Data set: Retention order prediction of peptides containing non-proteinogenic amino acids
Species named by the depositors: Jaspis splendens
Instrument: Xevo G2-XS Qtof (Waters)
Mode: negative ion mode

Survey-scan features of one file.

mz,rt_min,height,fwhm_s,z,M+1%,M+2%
767.504,9.53,1.2e3,1,1,58,-
1535.006,9.53,8.9e2,1,-,-,-
814.501,9.54,3.4e3,6,-,-,-
884.452,9.54,8.3e2,1,-,-,-
1534.963,9.54,7.6e2,2,-,-,-
803.459,9.54,2.9e3,7,-,-,-
1581.019,9.55,6.6e2,2,-,-,-
100.936,9.55,7.0e2,1,-,-,-
768.486,9.55,7.3e2,0,-,-,-
1534.981,9.56,1.0e3,1,-,-,-
1505.931,9.56,6.8e2,1,-,-,-
785.440,9.56,4.9e3,17,-,-,-
804.468,9.56,1.2e3,1,-,-,-
913.411,9.56,8.2e2,2,-,-,-
1568.932,9.57,7.7e2,2,-,-,-
1568.995,9.57,7.2e2,2,-,-,-
1570.938,9.57,6.8e2,2,-,-,-
802.466,9.58,2.6e3,12,-,-,-
787.454,9.58,6.6e2,1,-,-,-
1534.013,9.58,2.0e3,2,-,-,-
1568.955,9.58,1.5e3,4,-,-,-
739.433,9.58,1.0e3,4,-,-,-
779.409,9.58,8.0e2,4,-,-,-
786.443,9.59,2.5e3,5,-,-,-
801.463,9.59,5.5e3,15,-,-,-
803.460,9.59,3.2e3,7,-,-,-
116.932,9.59,1.4e3,1,-,-,-
884.413,9.60,1.1e3,2,-,-,-
1569.983,9.60,7.2e2,3,-,-,-
804.465,9.60,1.2e3,2,-,-,-
1505.928,9.61,8.6e2,2,-,-,-
812.496,9.61,5.4e4,13,-,-,-
815.503,9.61,8.6e2,4,-,-,-
1532.982,9.61,8.5e3,8,-,-,-
1569.953,9.61,1.4e3,5,-,-,-
739.444,9.61,8.1e2,1,-,-,-
1551.922,9.61,6.8e2,4,-,-,-
913.415,9.61,8.0e2,2,-,-,-
1506.925,9.62,8.5e2,4,-,-,-
1577.984,9.62,1.0e4,9,-,-,-
814.501,9.62,3.8e3,7,-,-,-
811.492,9.62,1.2e5,13,-,-,-
765.486,9.62,1.6e4,13,-,-,-
1531.979,9.62,9.3e3,10,-,-,-
1533.984,9.62,4.5e3,8,1,42,9
100.933,9.62,8.4e2,4,-,-,-
1578.986,9.62,9.5e3,8,1,52,22
1567.955,9.63,1.7e3,5,-,-,-
884.426,9.63,1.7e3,10,-,-,-
766.489,9.63,7.4e3,13,-,-,-
779.417,9.63,9.3e2,1,-,-,-
1506.951,9.63,7.5e2,1,1,37,-
883.423,9.64,2.8e3,13,-,-,-
1570.957,9.64,9.3e2,4,-,-,-
813.499,9.64,1.6e4,13,-,-,-
739.435,9.64,9.4e2,4,-,-,-
767.492,9.64,2.4e3,11,-,-,-
804.469,9.64,1.1e3,1,-,-,-
885.431,9.64,7.9e2,3,-,-,-
1567.937,9.64,7.9e2,3,-,-,-
1567.981,9.65,7.4e2,2,-,-,-
803.448,9.65,2.1e3,1,-,-,-
913.418,9.65,7.6e2,2,-,-,-
884.419,9.66,1.3e3,2,1,34,15
1569.953,9.66,1.0e3,2,-,-,-
804.468,9.67,8.6e2,1,-,-,-
739.425,9.68,6.6e2,1,-,-,-
787.440,9.69,8.3e2,0,-,-,-
801.462,9.69,2.9e3,3,-,-,-
804.459,9.69,8.6e2,2,-,-,-
786.440,9.70,2.2e3,4,-,-,-
1532.993,9.70,7.8e2,1,1,47,-
803.451,9.71,1.2e3,1,-,-,-
814.505,9.72,7.1e2,1,-,-,-
803.467,9.74,7.3e2,2,1,39,-
785.455,9.75,1.0e3,1,1,70,-
785.429,9.75,1.2e3,1,-,-,-
785.441,9.76,9.5e2,1,-,-,-
100.934,9.83,7.0e2,2,-,-,-
943.715,9.84,7.0e2,2,-,-,-
518.363,9.84,1.0e3,1,-,-,-
944.717,9.90,7.8e2,2,-,-,-
943.730,9.90,7.3e2,1,-,-,-
100.933,9.90,7.0e2,5,-,-,-
943.723,9.93,1.4e3,1,-,-,-
944.707,9.95,9.7e2,3,-,-,-
943.710,9.96,1.4e3,3,-,-,-
518.360,9.96,1.1e3,9,1,25,-
472.355,9.96,8.9e3,12,1,20,-
619.282,9.97,7.8e2,4,-,-,-
471.352,9.97,2.5e4,13,-,-,-
517.358,9.97,3.2e3,13,-,-,-
944.719,9.98,1.0e3,2,-,-,-
518.367,9.98,8.5e2,1,-,-,-
943.705,10.00,1.0e3,1,-,-,-
943.725,10.01,8.1e2,1,-,-,-
100.937,10.07,7.6e2,1,-,-,-
100.935,10.08,8.4e2,1,-,-,-
100.937,10.12,6.8e2,1,-,-,-
100.933,10.20,1.2e3,3,-,-,-
100.933,10.51,1.5e3,11,-,-,-
100.934,10.55,1.7e3,2,-,-,-
100.934,10.61,1.5e3,6,-,-,-
100.937,10.65,8.9e2,1,-,-,-
195.813,10.73,7.3e2,2,-,-,-
197.808,10.73,9.9e2,1,-,-,-
197.811,10.74,1.1e3,1,-,-,-
195.810,10.75,9.5e2,2,-,-,-
195.814,10.76,1.1e3,1,-,-,-
197.809,10.81,1.5e3,4,-,-,-
199.806,10.81,7.5e2,3,-,-,-
195.809,10.81,9.9e2,1,-,-,-
199.808,10.86,1.0e3,1,-,-,-
117.927,10.87,9.8e2,0,-,-,-
134.895,10.88,7.2e2,3,-,-,-
216.857,10.89,1.1e3,1,-,-,-
115.924,10.89,6.7e2,1,-,-,-
117.929,10.89,9.8e2,4,-,-,-
116.929,10.89,8.3e3,7,-,-,-
216.853,10.90,9.6e2,1,-,-,-
637.154,10.93,7.6e2,5,-,-,-
101.931,10.95,7.6e2,0,-,-,-
277.182,10.96,1.6e3,5,-,-,-
134.896,10.97,8.5e2,3,-,-,-
277.178,10.97,1.4e3,1,-,-,-
197.809,10.98,2.4e3,10,-,-,-
134.892,10.99,6.6e2,1,-,-,-
199.805,10.99,1.1e3,7,-,-,-
195.812,11.00,1.9e3,11,-,-,-
101.934,11.00,1.2e3,10,-,-,-
637.150,11.00,7.5e2,5,-,-,-
277.184,11.02,1.1e3,2,-,-,-
99.926,11.04,1.4e3,6,-,-,-
199.807,11.04,1.1e3,6,-,-,-
199.803,11.05,8.1e2,1,-,-,-
134.896,11.05,7.6e2,2,1,18,-
195.818,11.07,9.2e2,1,-,-,-
115.924,11.09,1.2e3,2,-,-,-
637.156,11.10,7.2e2,3,-,-,-
485.072,11.12,2.4e3,1,1,40,-
557.112,11.12,1.9e3,1,1,25,21
195.809,11.14,1.0e3,1,-,-,-
178.842,11.19,6.6e2,3,-,-,-
195.813,11.19,1.1e3,3,-,-,-
116.933,11.20,1.3e3,1,-,-,-
99.930,11.21,7.9e2,1,-,-,-
197.809,11.23,7.9e2,4,-,-,-
200.858,11.23,1.5e3,1,-,-,-
134.895,11.26,6.8e2,1,-,-,-
228.853,11.30,6.7e2,1,-,-,-
106.040,11.32,8.1e2,1,-,-,-
201.859,11.34,7.6e2,2,-,-,-
106.041,11.36,6.9e2,1,-,-,-
228.854,11.41,8.7e2,2,-,-,-
98.939,11.41,8.3e2,2,-,-,-
201.861,11.41,6.7e2,2,-,-,-
98.942,11.42,6.7e2,2,-,-,-
106.041,11.45,1.6e3,2,1,11,-
115.921,11.46,1.6e3,14,-,-,-
98.939,11.49,7.1e2,1,-,-,-
106.042,11.50,7.7e2,1,-,-,-
98.941,11.53,6.6e2,2,-,-,-
106.042,11.56,9.8e2,0,-,-,-
201.860,11.60,7.9e2,2,-,-,-
102.933,11.62,7.2e2,3,-,-,-
201.858,11.64,7.8e2,1,-,-,-
102.932,11.66,7.4e2,4,-,-,-
102.934,11.72,7.2e2,1,-,-,-
234.822,11.77,7.2e2,1,-,-,-
201.859,11.77,8.2e2,6,-,-,-
115.926,11.78,7.6e2,1,-,-,-
98.939,11.80,7.2e2,6,-,-,-
134.894,11.81,8.1e2,1,-,-,-
234.819,11.86,6.9e2,2,-,-,-
144.930,11.87,1.1e3,1,-,-,-
199.852,11.88,7.9e2,3,-,-,-
98.939,11.89,8.3e2,4,-,-,-
201.862,11.90,8.6e2,1,-,-,-
101.934,11.91,1.8e3,10,-,-,-
102.932,11.92,6.7e2,5,-,-,-
116.929,11.94,2.9e3,42,-,-,-
99.932,11.94,7.4e2,3,-,-,-
106.041,11.96,1.9e3,2,-,-,-
234.821,11.99,7.4e2,1,-,-,-
99.930,12.02,7.2e2,1,-,-,-
201.859,12.05,6.6e2,1,-,-,-
101.934,12.05,1.7e3,7,-,-,-
199.855,12.07,7.7e2,1,-,-,-
101.938,12.07,8.3e2,2,-,-,-
201.860,12.08,8.9e2,2,-,-,-
144.930,12.10,8.4e2,1,-,-,-
106.042,12.11,1.1e3,1,-,-,-
234.819,12.13,6.7e2,1,-,-,-
101.940,12.14,8.6e2,2,-,-,-
106.040,12.15,8.6e2,1,-,-,-
98.939,12.16,8.4e2,4,-,-,-
228.857,12.18,7.9e2,1,-,-,-
106.041,12.23,7.5e2,1,-,-,-
102.933,12.23,6.6e2,1,-,-,-
106.041,12.25,6.8e2,1,-,-,-
